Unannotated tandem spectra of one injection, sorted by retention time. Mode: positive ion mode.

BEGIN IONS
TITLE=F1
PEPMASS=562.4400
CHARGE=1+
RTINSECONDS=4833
562.437 999
407.256 285
408.264 105
59.050 58
530.412 12
147.991 10
END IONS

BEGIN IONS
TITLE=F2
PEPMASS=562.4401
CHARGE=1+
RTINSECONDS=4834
562.437 999
407.257 335
408.265 130
59.050 34
409.394 9
432.199 9
END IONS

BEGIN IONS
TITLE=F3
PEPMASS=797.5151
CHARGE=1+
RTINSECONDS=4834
797.512 999
765.487 496
782.482 203
635.431 76
769.508 54
730.535 50
747.058 50
642.388 48
163.068 43
147.923 42
487.061 42
190.226 37
END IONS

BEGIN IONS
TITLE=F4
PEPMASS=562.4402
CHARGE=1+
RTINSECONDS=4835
562.437 999
407.257 324
408.266 124
59.050 27
57.035 7
END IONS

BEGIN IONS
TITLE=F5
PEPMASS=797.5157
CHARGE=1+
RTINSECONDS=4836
797.510 999
765.484 394
782.486 250
550.325 53
578.314 46
766.493 45
239.123 41
73.892 38
63.942 33
END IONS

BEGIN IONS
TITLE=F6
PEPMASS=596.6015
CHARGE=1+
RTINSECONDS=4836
596.597 999
312.326 670
311.294 543
340.357 420
283.263 392
568.326 79
312.359 34
330.337 25
358.369 23
88.077 23
415.723 23
314.735 20
343.891 19
50.079 18
END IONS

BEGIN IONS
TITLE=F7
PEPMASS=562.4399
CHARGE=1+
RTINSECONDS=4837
562.437 999
407.257 329
408.264 126
274.181 8
376.242 8
190.075 7
END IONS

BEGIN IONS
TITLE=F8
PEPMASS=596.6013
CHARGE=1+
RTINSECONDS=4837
596.597 999
312.326 706
311.294 536
283.263 533
340.357 533
568.331 70
330.336 31
536.303 31
392.270 28
358.370 25
59.050 22
165.921 20
283.765 20
266.044 18
78.958 17
96.978 16
END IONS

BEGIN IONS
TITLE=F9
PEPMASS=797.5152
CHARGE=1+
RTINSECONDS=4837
797.511 999
765.484 367
782.484 200
550.315 73
635.425 63
102.928 50
360.735 50
655.233 49
779.503 47
315.213 46
299.315 45
212.994 40
60.953 39
END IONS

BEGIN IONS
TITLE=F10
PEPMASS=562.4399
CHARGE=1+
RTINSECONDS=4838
562.437 999
407.257 340
408.265 144
376.235 8
274.177 7
END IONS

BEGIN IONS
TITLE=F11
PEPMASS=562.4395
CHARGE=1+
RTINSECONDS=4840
562.437 999
407.257 306
408.264 123
407.311 12
274.177 9
59.050 9
343.166 8
177.067 7
458.063 6
END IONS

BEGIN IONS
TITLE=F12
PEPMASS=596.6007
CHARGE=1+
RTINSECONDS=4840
596.597 999
312.326 758
340.357 563
311.294 547
283.263 504
391.264 101
568.327 70
580.383 38
536.303 36
59.050 32
330.336 29
391.762 29
340.317 25
88.077 25
579.880 24
392.272 24
125.079 17
100.934 15
END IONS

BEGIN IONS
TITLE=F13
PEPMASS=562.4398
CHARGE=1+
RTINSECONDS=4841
562.437 999
407.257 313
408.265 125
512.503 9
126.153 9
484.921 8
428.053 8
443.987 8
119.916 8
59.050 8
121.912 7
131.057 7
82.905 7
65.077 6
END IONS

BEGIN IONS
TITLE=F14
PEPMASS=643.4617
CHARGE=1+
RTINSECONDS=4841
535.390 999
625.447 426
519.397 406
611.432 307
643.459 272
593.426 151
520.374 100
518.410 92
391.261 41
503.361 31
610.434 25
392.269 24
353.947 23
END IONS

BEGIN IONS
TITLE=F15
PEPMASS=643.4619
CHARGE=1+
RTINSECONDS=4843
535.390 999
625.447 401
519.398 368
611.430 255
643.461 253
593.418 123
520.371 111
518.409 80
503.362 35
576.415 27
451.401 25
324.363 22
518.487 21
END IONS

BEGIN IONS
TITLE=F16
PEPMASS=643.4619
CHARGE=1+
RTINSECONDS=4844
535.390 999
519.395 432
625.445 407
643.458 296
611.431 276
503.444 59
389.802 53
364.246 47
175.087 47
86.091 44
END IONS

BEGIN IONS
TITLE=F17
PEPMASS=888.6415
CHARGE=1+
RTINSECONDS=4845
855.638 999
840.616 130
798.568 101
812.580 97
715.477 52
728.486 37
849.856 28
104.135 28
761.609 27
221.223 27
233.752 26
END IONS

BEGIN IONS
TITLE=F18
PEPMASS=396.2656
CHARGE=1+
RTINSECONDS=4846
382.249 999
364.238 305
336.243 142
244.204 53
195.080 29
196.087 28
END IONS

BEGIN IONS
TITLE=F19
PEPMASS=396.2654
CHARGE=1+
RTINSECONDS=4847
382.249 999
364.238 319
336.243 136
244.206 66
195.079 47
196.088 31
396.262 31
END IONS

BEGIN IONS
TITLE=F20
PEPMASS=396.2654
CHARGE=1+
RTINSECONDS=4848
382.249 999
364.238 293
336.243 114
195.081 45
244.208 23
END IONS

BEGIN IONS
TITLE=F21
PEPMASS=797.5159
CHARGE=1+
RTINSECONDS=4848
797.512 999
765.483 420
782.483 235
688.836 63
344.049 61
347.778 49
67.054 42
END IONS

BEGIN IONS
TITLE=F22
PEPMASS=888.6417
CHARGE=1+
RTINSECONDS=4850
855.638 999
840.605 130
715.480 125
812.579 106
798.568 50
771.544 32
754.868 29
482.292 27
END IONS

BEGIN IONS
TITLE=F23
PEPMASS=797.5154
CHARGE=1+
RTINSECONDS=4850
797.510 999
765.485 412
782.484 266
578.311 82
769.512 73
689.497 66
531.462 57
105.883 50
END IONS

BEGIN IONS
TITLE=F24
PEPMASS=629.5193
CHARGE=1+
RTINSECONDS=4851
234.222 999
175.087 432
94.066 31
612.449 27
END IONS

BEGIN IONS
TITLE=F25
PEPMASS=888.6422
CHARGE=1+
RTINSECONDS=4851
855.639 999
840.611 149
715.478 123
798.562 97
812.581 44
888.654 43
855.486 40
728.493 36
249.305 25
156.880 23
96.022 22
END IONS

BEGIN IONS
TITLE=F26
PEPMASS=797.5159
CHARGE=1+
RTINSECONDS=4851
797.510 999
765.491 400
782.482 183
335.773 53
213.175 48
59.051 47
174.913 45
121.053 44
74.019 41
111.089 40
END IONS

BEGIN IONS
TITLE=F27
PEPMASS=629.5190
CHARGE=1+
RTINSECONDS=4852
234.222 999
175.087 408
94.066 34
612.449 29
END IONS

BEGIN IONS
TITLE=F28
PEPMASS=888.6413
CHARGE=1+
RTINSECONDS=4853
855.637 999
798.570 136
840.613 108
715.479 99
812.584 62
700.450 36
696.765 36
571.383 34
484.522 31
142.827 30
END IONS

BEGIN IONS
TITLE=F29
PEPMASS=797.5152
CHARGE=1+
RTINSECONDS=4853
797.511 999
765.479 408
782.479 270
578.313 86
106.030 72
227.110 69
165.002 69
316.159 64
119.145 64
72.898 57
79.034 55
END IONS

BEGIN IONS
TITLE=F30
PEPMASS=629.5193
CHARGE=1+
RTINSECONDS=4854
234.222 999
175.087 404
612.452 44
94.066 25
END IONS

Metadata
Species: Streptomyces coelicolor
Instrument: Diones UltiMate 3000
Preparation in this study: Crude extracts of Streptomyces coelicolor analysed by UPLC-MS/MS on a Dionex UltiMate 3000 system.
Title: Streptomyces data August 2019
